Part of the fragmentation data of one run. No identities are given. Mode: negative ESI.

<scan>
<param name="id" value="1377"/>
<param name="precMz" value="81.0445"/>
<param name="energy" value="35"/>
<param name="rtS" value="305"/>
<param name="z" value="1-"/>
<mass_to_charge>81.0446 65.0133 64.0181</mass_to_charge>
<ab>100 19 4</ab>
</scan>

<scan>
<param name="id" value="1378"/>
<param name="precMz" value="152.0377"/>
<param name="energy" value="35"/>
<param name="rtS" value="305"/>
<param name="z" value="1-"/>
<mass_to_charge>152.0380 79.9562 106.9798 80.9640 122.0364</mass_to_charge>
<ab>100 53 5 3 2</ab>
</scan>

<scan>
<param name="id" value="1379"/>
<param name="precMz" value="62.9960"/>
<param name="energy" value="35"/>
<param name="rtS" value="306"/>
<mass_to_charge>62.9962 60.9920</mass_to_charge>
<ab>100 1</ab>
</scan>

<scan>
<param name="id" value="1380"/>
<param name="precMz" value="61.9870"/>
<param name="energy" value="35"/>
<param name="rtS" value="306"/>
<mass_to_charge>61.9872 61.9952</mass_to_charge>
<ab>100 31</ab>
</scan>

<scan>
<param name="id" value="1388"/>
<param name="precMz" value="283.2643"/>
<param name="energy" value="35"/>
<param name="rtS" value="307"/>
<mass_to_charge>283.2643</mass_to_charge>
<ab>100</ab>
</scan>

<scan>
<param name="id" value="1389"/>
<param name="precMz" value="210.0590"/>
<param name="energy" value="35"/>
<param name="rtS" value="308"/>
<mass_to_charge>210.0591 141.0007 156.0117 64.9691 63.9613 92.0494 183.0671 93.0335</mass_to_charge>
<ab>100 67 61 16 14 8 6 3</ab>
</scan>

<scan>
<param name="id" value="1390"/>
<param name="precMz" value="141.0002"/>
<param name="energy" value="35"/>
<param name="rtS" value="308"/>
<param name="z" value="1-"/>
<mass_to_charge>63.9613 141.0005 74.9926 55.9456 79.0357 81.9009 57.9079 76.9764</mass_to_charge>
<ab>100 80 74 17 17 15 15 14</ab>
</scan>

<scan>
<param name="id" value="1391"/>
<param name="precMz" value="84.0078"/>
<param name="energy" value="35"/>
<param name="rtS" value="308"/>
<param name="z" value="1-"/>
<mass_to_charge>73.6319 65.8334 62.6144 54.1745 73.5890 76.9888 74.8542 63.3096 56.1078 73.2067</mass_to_charge>
<ab>100 95 90 90 89 81 80 77 73 72</ab>
</scan>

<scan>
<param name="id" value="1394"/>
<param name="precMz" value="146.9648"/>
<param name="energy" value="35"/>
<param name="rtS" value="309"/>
<mass_to_charge>61.9872</mass_to_charge>
<ab>100</ab>
</scan>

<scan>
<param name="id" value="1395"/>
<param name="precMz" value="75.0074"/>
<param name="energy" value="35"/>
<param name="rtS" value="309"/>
<mass_to_charge>75.0076 59.9661 62.2238 70.4871</mass_to_charge>
<ab>100 58 4 3</ab>
</scan>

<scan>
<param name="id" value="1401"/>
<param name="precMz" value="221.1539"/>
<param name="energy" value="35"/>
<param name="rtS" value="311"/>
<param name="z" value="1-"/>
<mass_to_charge>221.1544 56.9946 164.0833 72.9685 207.1388 123.9013 127.0756 73.0395 114.9370 61.9872</mass_to_charge>
<ab>100 2 1 1 1 1 1 1 1 1</ab>
</scan>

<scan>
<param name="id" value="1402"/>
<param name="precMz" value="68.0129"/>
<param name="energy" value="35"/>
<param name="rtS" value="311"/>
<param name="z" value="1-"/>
<mass_to_charge>68.0130 50.0024 65.9973 56.0329 53.8303 50.7641</mass_to_charge>
<ab>100 36 4 2 2 2</ab>
</scan>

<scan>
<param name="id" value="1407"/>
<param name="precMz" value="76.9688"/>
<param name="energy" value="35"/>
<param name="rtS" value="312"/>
<mass_to_charge>76.9688 59.9841 59.9661</mass_to_charge>
<ab>100 4 3</ab>
</scan>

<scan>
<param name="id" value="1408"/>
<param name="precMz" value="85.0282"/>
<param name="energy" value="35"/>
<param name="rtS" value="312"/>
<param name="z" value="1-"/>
<mass_to_charge>85.0283 68.9551 76.9577 68.0690</mass_to_charge>
<ab>100 16 7 5</ab>
</scan>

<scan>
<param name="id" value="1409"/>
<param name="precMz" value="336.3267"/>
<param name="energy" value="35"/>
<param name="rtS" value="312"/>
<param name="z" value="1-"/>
<mass_to_charge>336.3274 219.9975 274.8813 58.0286 254.9073 113.8921 318.8889 67.9083 284.7641 326.3105</mass_to_charge>
<ab>100 8 5 5 3 2 2 2 2 2</ab>
</scan>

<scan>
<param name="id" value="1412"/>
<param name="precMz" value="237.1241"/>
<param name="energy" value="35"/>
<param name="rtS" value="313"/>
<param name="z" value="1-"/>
<mass_to_charge>237.1242 193.1343 221.9294 150.1274 152.0375 224.8085 196.2217 61.9872 59.0911</mass_to_charge>
<ab>100 7 2 1 1 1 1 1 1</ab>
</scan>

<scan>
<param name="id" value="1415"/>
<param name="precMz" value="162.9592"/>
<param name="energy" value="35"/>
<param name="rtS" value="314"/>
<mass_to_charge>56.9946 122.9664 140.9772 121.0509 162.9591 61.9872 82.0399</mass_to_charge>
<ab>100 36 25 14 8 7 4</ab>
</scan>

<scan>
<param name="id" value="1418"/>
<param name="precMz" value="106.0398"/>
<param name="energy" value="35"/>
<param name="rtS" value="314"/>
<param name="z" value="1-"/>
<mass_to_charge>106.0399 65.0133 64.0180 59.9953</mass_to_charge>
<ab>100 15 11 3</ab>
</scan>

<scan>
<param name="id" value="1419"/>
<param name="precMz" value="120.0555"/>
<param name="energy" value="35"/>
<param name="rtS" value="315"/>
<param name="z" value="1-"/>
<mass_to_charge>120.0556 61.9871 103.9189 64.0214 64.0468</mass_to_charge>
<ab>100 5 3 3 3</ab>
</scan>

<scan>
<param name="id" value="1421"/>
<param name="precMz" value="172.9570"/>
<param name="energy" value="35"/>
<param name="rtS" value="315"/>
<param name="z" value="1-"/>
<mass_to_charge>154.9464 172.9571 90.9703 132.0556</mass_to_charge>
<ab>100 39 7 7</ab>
</scan>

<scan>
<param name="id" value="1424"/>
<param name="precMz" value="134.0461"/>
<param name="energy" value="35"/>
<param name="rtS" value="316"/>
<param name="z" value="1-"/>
<mass_to_charge>134.0462 107.0351 92.0242</mass_to_charge>
<ab>100 21 4</ab>
</scan>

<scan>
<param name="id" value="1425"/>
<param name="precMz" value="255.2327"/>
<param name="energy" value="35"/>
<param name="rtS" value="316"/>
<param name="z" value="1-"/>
<mass_to_charge>255.2329</mass_to_charge>
<ab>100</ab>
</scan>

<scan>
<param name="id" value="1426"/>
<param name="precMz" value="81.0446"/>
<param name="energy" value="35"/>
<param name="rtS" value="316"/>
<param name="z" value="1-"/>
<mass_to_charge>81.0446 65.0133 64.0181</mass_to_charge>
<ab>100 18 7</ab>
</scan>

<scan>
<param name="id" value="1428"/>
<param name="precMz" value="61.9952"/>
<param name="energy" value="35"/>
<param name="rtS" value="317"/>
<mass_to_charge>61.9872 61.9952</mass_to_charge>
<ab>100 30</ab>
</scan>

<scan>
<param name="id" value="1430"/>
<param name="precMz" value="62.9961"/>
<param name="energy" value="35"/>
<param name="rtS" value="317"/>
<mass_to_charge>62.9962 60.9919</mass_to_charge>
<ab>100 1</ab>
</scan>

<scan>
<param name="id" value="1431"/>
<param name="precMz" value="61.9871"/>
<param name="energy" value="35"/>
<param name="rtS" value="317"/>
<mass_to_charge>61.9872 61.9952 60.9920</mass_to_charge>
<ab>100 31 1</ab>
</scan>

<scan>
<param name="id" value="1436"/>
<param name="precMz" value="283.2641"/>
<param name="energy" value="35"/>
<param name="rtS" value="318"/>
<mass_to_charge>283.2643</mass_to_charge>
<ab>100</ab>
</scan>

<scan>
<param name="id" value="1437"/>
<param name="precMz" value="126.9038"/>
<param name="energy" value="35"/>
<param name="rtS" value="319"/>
<mass_to_charge>126.9040</mass_to_charge>
<ab>100</ab>
</scan>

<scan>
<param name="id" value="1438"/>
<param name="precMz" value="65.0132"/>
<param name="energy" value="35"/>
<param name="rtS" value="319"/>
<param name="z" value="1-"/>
<mass_to_charge>65.0133 55.9971</mass_to_charge>
<ab>100 1</ab>
</scan>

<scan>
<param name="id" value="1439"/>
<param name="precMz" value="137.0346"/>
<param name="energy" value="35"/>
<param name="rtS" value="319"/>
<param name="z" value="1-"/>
<mass_to_charge>65.9973 93.0445 93.0333 109.0356 137.0345 137.0379 82.1187 108.0204 101.1349 81.0446</mass_to_charge>
<ab>100 91 89 79 74 67 49 46 40 40</ab>
</scan>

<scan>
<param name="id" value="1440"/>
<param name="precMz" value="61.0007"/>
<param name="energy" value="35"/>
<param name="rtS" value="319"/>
<mass_to_charge>60.9919</mass_to_charge>
<ab>100</ab>
</scan>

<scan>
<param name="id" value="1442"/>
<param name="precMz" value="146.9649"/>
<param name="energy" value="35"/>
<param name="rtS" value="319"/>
<mass_to_charge>61.9871</mass_to_charge>
<ab>100</ab>
</scan>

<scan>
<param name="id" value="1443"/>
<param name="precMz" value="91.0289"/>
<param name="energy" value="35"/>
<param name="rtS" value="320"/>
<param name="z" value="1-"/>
<mass_to_charge>91.0290 74.9895 50.0024 75.9610 59.9661 65.0133 79.8986 59.0126</mass_to_charge>
<ab>100 46 21 7 6 4 2 2</ab>
</scan>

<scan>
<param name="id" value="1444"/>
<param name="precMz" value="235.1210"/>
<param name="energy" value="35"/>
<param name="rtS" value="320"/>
<mass_to_charge>235.1212 177.0914 218.0945 220.0975 217.0867 217.1107 207.1388 190.0996 220.1463 216.1030</mass_to_charge>
<ab>100 31 14 5 5 4 3 2 2 2</ab>
</scan>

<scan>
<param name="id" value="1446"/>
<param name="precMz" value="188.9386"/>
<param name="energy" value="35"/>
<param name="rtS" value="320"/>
<mass_to_charge>188.9387 56.9946 59.9841 147.0668 162.9593</mass_to_charge>
<ab>100 88 14 5 4</ab>
</scan>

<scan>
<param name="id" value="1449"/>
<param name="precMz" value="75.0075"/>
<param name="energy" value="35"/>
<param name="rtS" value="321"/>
<mass_to_charge>75.0075 59.9661 58.1196 54.6675 59.6223 53.6648 63.3834 70.4297</mass_to_charge>
<ab>100 55 4 4 4 4 4 3</ab>
</scan>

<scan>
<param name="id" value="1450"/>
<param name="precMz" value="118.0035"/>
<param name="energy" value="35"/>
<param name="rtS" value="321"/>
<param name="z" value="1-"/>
<mass_to_charge>118.0035 64.0180 100.9246 65.0133 91.0288 76.9026 77.0132 76.9551 60.0700</mass_to_charge>
<ab>100 34 29 21 16 15 13 13 11</ab>
</scan>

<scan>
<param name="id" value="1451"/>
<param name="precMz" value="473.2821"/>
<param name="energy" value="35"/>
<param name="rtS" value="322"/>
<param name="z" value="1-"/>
<mass_to_charge>473.2828 205.1591 457.2505 302.0170 267.1158 396.4682 130.9745 77.9533 77.1096 64.0623</mass_to_charge>
<ab>100 7 3 1 1 1 1 1 1 1</ab>
</scan>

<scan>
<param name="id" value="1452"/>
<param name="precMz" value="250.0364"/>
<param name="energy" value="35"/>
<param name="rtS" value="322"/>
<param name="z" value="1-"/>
<mass_to_charge>166.0533 126.9039 226.9692 114.0829 210.0747 61.9871 192.8342 51.9520</mass_to_charge>
<ab>100 25 22 21 20 20 18 18</ab>
</scan>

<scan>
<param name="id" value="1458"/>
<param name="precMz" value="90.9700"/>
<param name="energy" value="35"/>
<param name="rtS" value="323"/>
<mass_to_charge>90.9701 74.9896 50.0024 75.9610 64.0180 59.9661 86.0843</mass_to_charge>
<ab>100 75 44 13 12 12 4</ab>
</scan>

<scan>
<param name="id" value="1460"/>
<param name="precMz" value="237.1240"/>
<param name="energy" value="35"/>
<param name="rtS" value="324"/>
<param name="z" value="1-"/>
<mass_to_charge>237.1243 193.1342 150.1277 61.9872 70.9054 135.9982</mass_to_charge>
<ab>100 8 1 1 1 1</ab>
</scan>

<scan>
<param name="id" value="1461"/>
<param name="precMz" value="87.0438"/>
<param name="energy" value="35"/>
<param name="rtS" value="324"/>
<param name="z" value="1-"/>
<mass_to_charge>87.0440 72.0360 61.0348</mass_to_charge>
<ab>100 3 3</ab>
</scan>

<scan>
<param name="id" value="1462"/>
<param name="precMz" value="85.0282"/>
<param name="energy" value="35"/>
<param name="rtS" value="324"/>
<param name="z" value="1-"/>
<mass_to_charge>85.0283 68.9552 53.9804 78.9534</mass_to_charge>
<ab>100 15 7 6</ab>
</scan>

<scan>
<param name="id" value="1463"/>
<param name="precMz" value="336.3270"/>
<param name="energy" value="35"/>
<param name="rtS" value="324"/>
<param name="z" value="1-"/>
<mass_to_charge>336.3274 58.0286 223.9639 254.9068 274.8817 61.9871 318.8882 58.9006</mass_to_charge>
<ab>100 5 4 4 3 3 2 2</ab>
</scan>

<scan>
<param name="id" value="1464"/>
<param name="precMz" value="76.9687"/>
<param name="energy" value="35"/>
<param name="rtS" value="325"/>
<mass_to_charge>76.9688 59.9661 59.9841</mass_to_charge>
<ab>100 4 2</ab>
</scan>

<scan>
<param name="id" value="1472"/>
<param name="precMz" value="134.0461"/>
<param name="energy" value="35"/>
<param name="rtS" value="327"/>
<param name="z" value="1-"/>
<mass_to_charge>134.0462 107.0352 92.0242 65.0133</mass_to_charge>
<ab>100 20 4 1</ab>
</scan>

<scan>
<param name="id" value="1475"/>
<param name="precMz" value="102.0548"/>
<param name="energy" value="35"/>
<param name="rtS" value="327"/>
<mass_to_charge>61.9872 102.0548 73.0283 84.1198</mass_to_charge>
<ab>100 85 69 7</ab>
</scan>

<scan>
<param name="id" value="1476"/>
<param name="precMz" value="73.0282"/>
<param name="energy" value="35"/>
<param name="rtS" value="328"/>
<mass_to_charge>73.0283 64.9997 70.5197 67.5593 64.9304</mass_to_charge>
<ab>100 1 1 1 1</ab>
</scan>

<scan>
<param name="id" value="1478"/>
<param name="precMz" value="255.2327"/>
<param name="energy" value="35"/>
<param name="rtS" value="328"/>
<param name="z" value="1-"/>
<mass_to_charge>255.2330</mass_to_charge>
<ab>100</ab>
</scan>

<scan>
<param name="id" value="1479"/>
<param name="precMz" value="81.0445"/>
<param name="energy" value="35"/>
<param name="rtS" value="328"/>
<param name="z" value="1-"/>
<mass_to_charge>81.0446 65.0133 64.0181</mass_to_charge>
<ab>100 19 4</ab>
</scan>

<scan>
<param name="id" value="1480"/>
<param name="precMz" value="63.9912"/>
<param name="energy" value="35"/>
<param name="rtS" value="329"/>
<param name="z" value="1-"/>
<mass_to_charge>63.9914 63.9613</mass_to_charge>
<ab>100 1</ab>
</scan>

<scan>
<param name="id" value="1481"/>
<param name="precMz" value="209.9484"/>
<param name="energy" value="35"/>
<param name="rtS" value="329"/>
<mass_to_charge>61.9871 209.9485 141.0006 156.0116 64.9691</mass_to_charge>
<ab>100 49 18 16 4</ab>
</scan>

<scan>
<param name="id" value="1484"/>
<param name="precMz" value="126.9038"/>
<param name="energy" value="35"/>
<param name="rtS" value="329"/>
<mass_to_charge>126.9040</mass_to_charge>
<ab>100</ab>
</scan>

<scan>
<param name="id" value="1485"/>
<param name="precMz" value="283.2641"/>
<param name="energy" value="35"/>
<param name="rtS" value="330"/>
<mass_to_charge>283.2644 215.9028</mass_to_charge>
<ab>100 2</ab>
</scan>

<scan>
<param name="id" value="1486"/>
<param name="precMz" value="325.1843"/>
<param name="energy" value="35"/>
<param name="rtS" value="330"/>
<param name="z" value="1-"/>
<mass_to_charge>325.1846 183.0115 61.9872 184.0194 223.9513 92.9453 117.9255 257.0159 219.8185 194.7852</mass_to_charge>
<ab>100 14 4 3 2 1 1 1 1 1</ab>
</scan>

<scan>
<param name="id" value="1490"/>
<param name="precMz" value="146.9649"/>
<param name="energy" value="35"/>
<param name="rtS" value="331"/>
<mass_to_charge>61.9871</mass_to_charge>
<ab>100</ab>
</scan>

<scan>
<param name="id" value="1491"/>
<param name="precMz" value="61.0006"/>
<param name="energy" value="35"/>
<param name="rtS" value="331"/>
<mass_to_charge>60.9919</mass_to_charge>
<ab>100</ab>
</scan>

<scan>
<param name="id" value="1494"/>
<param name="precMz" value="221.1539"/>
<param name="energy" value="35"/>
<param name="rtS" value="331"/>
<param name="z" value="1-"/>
<mass_to_charge>221.1544 61.9872 159.8861 207.1379 121.0285 151.0759 73.0395 164.0828 56.9945 180.9405</mass_to_charge>
<ab>100 5 3 1 1 1 1 1 1 1</ab>
</scan>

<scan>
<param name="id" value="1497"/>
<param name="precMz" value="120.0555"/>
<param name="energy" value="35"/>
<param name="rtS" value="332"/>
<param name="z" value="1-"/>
<mass_to_charge>120.0556 61.9871 79.0289 65.0133 59.0583 74.0383 103.9190</mass_to_charge>
<ab>100 8 4 3 3 2 2</ab>
</scan>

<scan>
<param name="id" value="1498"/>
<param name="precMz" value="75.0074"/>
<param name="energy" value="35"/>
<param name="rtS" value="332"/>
<mass_to_charge>75.0076 59.9661 73.4499</mass_to_charge>
<ab>100 41 5</ab>
</scan>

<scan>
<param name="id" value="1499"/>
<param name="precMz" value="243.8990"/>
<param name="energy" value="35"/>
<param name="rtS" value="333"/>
<mass_to_charge>61.9871 243.8992 197.9058</mass_to_charge>
<ab>100 30 26</ab>
</scan>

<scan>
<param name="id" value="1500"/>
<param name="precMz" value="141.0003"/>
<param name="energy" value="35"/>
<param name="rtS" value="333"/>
<mass_to_charge>63.9613 141.0007 98.8540</mass_to_charge>
<ab>100 80 13</ab>
</scan>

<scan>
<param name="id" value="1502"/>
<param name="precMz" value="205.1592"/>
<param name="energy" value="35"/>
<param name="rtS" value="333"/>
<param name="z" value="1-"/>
<mass_to_charge>205.1593 61.9872 166.0536 56.9945</mass_to_charge>
<ab>100 2 1 1</ab>
</scan>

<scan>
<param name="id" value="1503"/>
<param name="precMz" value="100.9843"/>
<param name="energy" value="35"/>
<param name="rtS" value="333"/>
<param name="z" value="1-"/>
<mass_to_charge>56.9946 60.9919 58.0286 95.8915</mass_to_charge>
<ab>100 66 41 25</ab>
</scan>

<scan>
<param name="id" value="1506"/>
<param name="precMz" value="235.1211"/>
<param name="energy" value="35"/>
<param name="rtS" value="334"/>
<mass_to_charge>235.1213 177.0914 218.0945 220.0976 207.1387 217.1106 217.0867 220.1464 190.0994 203.0708</mass_to_charge>
<ab>100 33 12 5 4 4 4 4 3 2</ab>
</scan>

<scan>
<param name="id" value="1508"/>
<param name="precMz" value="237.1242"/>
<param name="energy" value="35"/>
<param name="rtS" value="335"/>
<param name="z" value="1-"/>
<mass_to_charge>237.1243 193.1342 61.9871 150.1280 152.0374 66.0085 221.1311 84.9664 68.0892 66.9223</mass_to_charge>
<ab>100 7 1 1 1 1 1 1 1 1</ab>
</scan>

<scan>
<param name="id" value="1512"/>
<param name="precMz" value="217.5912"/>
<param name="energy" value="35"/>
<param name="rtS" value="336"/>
<mass_to_charge>126.9039 187.1079 88.0393 192.0442 120.0936 61.9870 81.9574 94.1109</mass_to_charge>
<ab>100 47 15 14 13 13 13 12</ab>
</scan>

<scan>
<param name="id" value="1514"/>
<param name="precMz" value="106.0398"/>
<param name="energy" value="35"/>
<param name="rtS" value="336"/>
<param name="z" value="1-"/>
<mass_to_charge>106.0399 65.0133 64.0180 59.9953 103.9191</mass_to_charge>
<ab>100 15 12 4 1</ab>
</scan>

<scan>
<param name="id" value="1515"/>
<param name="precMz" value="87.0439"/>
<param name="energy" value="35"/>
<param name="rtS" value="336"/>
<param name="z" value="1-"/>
<mass_to_charge>87.0439 80.0929 77.9921</mass_to_charge>
<ab>100 3 3</ab>
</scan>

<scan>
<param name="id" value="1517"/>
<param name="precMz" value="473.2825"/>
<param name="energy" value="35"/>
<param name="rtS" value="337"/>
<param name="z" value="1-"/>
<mass_to_charge>473.2827 205.1592 457.2516 223.9796 61.9871 76.9170 64.9043 195.9110 450.9625 76.9449</mass_to_charge>
<ab>100 6 3 2 1 1 1 1 1 1</ab>
</scan>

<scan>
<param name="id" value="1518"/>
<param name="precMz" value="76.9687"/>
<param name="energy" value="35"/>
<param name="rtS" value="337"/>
<mass_to_charge>76.9688 59.9661 59.9841</mass_to_charge>
<ab>100 4 3</ab>
</scan>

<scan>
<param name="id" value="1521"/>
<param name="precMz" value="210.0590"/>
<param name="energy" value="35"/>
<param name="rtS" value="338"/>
<mass_to_charge>61.9872 210.0590 141.0006 156.0116</mass_to_charge>
<ab>100 10 7 6</ab>
</scan>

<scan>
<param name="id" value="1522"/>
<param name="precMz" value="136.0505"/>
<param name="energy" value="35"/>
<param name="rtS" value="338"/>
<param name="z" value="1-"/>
<mass_to_charge>61.9872 136.0516 118.0400 108.0323 64.0183 96.0318 63.9613 63.0405 67.0289 83.9822</mass_to_charge>
<ab>100 99 93 65 57 55 55 52 49 48</ab>
</scan>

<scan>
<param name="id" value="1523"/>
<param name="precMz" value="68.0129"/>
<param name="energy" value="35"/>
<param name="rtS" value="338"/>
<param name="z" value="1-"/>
<mass_to_charge>68.0129 50.0024 65.9972 59.8411 51.0112 52.6797 59.6565</mass_to_charge>
<ab>100 37 4 2 2 2 2</ab>
</scan>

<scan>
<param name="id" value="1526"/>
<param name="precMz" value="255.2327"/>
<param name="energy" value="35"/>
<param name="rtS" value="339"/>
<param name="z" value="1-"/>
<mass_to_charge>255.2329 219.8254</mass_to_charge>
<ab>100 1</ab>
</scan>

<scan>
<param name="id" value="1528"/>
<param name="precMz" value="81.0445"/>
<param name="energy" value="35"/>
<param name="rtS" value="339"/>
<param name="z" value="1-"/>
<mass_to_charge>81.0446 65.0133 64.0180</mass_to_charge>
<ab>100 17 6</ab>
</scan>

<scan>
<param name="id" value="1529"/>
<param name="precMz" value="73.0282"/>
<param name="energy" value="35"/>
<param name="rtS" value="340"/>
<mass_to_charge>73.0283 67.6632</mass_to_charge>
<ab>100 1</ab>
</scan>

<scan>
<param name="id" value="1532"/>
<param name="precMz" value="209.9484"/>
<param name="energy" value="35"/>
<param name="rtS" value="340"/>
<mass_to_charge>61.9872 209.9486 141.0006 156.0116</mass_to_charge>
<ab>100 51 9 7</ab>
</scan>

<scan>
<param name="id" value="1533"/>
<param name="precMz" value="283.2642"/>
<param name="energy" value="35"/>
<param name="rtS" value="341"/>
<mass_to_charge>283.2643</mass_to_charge>
<ab>100</ab>
</scan>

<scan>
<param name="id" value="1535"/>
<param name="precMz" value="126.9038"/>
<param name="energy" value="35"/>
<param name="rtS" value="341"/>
<mass_to_charge>126.9039</mass_to_charge>
<ab>100</ab>
</scan>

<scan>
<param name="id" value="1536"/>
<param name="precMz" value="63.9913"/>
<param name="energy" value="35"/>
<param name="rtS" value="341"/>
<mass_to_charge>63.9914 63.9613</mass_to_charge>
<ab>100 1</ab>
</scan>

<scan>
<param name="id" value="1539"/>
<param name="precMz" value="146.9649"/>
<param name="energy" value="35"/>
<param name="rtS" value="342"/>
<mass_to_charge>61.9872</mass_to_charge>
<ab>100</ab>
</scan>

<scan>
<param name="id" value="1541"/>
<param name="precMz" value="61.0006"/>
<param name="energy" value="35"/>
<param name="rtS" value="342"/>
<mass_to_charge>60.9919</mass_to_charge>
<ab>100</ab>
</scan>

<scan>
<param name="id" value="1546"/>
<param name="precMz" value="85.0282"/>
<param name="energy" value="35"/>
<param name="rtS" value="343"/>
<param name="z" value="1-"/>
<mass_to_charge>85.0283 76.9206</mass_to_charge>
<ab>100 8</ab>
</scan>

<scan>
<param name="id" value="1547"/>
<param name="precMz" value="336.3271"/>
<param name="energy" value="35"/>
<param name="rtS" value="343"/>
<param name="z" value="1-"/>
<mass_to_charge>336.3275 318.8880 274.8811 61.9871 221.9325 58.0286 221.9433 317.8904 126.9334 245.0511</mass_to_charge>
<ab>100 8 7 5 4 4 3 2 2 2</ab>
</scan>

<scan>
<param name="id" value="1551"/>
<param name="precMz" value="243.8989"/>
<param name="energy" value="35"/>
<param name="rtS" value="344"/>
<mass_to_charge>61.9871 243.8992 197.9059</mass_to_charge>
<ab>100 31 25</ab>
</scan>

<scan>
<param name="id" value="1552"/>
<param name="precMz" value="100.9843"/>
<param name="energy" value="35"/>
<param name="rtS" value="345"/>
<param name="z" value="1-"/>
<mass_to_charge>56.9946 60.9920 61.9871 58.0287 85.1013 56.9961 57.9709</mass_to_charge>
<ab>100 79 67 57 35 30 28</ab>
</scan>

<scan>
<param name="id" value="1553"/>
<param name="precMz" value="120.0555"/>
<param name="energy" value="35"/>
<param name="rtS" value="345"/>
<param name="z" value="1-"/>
<mass_to_charge>120.0556 61.9871 79.0289 65.0133 76.9299 93.0080 50.8957</mass_to_charge>
<ab>100 6 4 3 2 2 2</ab>
</scan>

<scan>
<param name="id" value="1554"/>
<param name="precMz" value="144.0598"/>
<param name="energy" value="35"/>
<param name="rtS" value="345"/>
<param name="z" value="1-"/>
<mass_to_charge>144.0560 99.9246 65.9973 99.0665 118.0397 79.0074</mass_to_charge>
<ab>100 49 27 22 19 19</ab>
</scan>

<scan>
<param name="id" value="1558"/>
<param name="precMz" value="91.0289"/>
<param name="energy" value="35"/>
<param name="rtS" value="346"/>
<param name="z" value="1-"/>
<mass_to_charge>91.0290 74.9896 50.0024 59.0127 59.9661 75.9611 64.0181 56.9668</mass_to_charge>
<ab>100 43 23 8 8 8 2 2</ab>
</scan>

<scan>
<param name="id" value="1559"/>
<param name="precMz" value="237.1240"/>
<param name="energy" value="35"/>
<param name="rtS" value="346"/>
<mass_to_charge>237.1242 193.1341 220.1200 61.9871 150.1277 152.0376 193.1194 76.9728 191.1191</mass_to_charge>
<ab>100 7 3 1 1 1 1 1 1</ab>
</scan>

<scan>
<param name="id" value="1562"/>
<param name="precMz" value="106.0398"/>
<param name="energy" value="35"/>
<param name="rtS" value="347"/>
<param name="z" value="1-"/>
<mass_to_charge>106.0399 65.0133 64.0181 59.9953 79.0291</mass_to_charge>
<ab>100 13 11 3 1</ab>
</scan>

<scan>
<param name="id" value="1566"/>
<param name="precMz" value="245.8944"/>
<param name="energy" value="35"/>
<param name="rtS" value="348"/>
<mass_to_charge>61.9871 245.8945 199.9012</mass_to_charge>
<ab>100 26 24</ab>
</scan>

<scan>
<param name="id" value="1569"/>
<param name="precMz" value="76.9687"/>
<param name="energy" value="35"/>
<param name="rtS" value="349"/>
<mass_to_charge>76.9688 59.9841 59.9661</mass_to_charge>
<ab>100 4 3</ab>
</scan>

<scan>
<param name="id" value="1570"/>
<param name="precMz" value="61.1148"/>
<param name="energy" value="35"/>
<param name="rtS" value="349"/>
<mass_to_charge>60.9919</mass_to_charge>
<ab>100</ab>
</scan>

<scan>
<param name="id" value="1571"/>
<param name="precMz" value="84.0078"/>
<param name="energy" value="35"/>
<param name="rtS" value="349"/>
<mass_to_charge>57.0334 73.7553 51.3609 62.4060 62.4100 60.6546 53.5073</mass_to_charge>
<ab>100 96 80 75 73 73 68</ab>
</scan>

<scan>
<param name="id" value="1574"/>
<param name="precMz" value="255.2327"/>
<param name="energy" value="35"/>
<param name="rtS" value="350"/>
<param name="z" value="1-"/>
<mass_to_charge>255.2330</mass_to_charge>
<ab>100</ab>
</scan>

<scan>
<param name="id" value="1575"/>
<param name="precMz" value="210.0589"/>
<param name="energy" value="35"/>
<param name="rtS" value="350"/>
<mass_to_charge>61.9872 210.0590 141.0007 156.0117</mass_to_charge>
<ab>100 15 9 9</ab>
</scan>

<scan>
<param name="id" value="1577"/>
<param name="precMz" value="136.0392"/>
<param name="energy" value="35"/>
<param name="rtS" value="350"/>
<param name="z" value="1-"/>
<mass_to_charge>61.9871 63.9612 136.0396 67.0290 80.0492 76.9199 87.1210</mass_to_charge>
<ab>100 70 63 45 42 38 34</ab>
</scan>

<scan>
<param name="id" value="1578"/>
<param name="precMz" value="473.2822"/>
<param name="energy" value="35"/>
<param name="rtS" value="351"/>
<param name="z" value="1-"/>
<mass_to_charge>473.2829 205.1595 457.2523 444.3541 143.8325 308.2984 75.9395</mass_to_charge>
<ab>100 6 4 1 1 1 1</ab>
</scan>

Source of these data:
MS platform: Q Exactive
Study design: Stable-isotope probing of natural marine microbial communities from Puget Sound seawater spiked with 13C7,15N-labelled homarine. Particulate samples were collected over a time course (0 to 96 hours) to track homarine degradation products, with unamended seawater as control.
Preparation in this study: Particulate cells on PVDF filters extracted by mechanical and chemical disruption; ZIC-pHILIC column, polarity switching, Q Exactive HF-X Orbitrap, DDA, 60,000 resolution, m/z 60-900.
Material: marine particulate matter on filter
Treatment: 13C7,15N-labelled homarine
Dose: 90 nM
Time: 12 hours
Method: HILIC negative mode DDA
Latitude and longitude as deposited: 48.15 N, 123.01 W
Setting: Puget Sound seawater, 8 m depth, summer
Title: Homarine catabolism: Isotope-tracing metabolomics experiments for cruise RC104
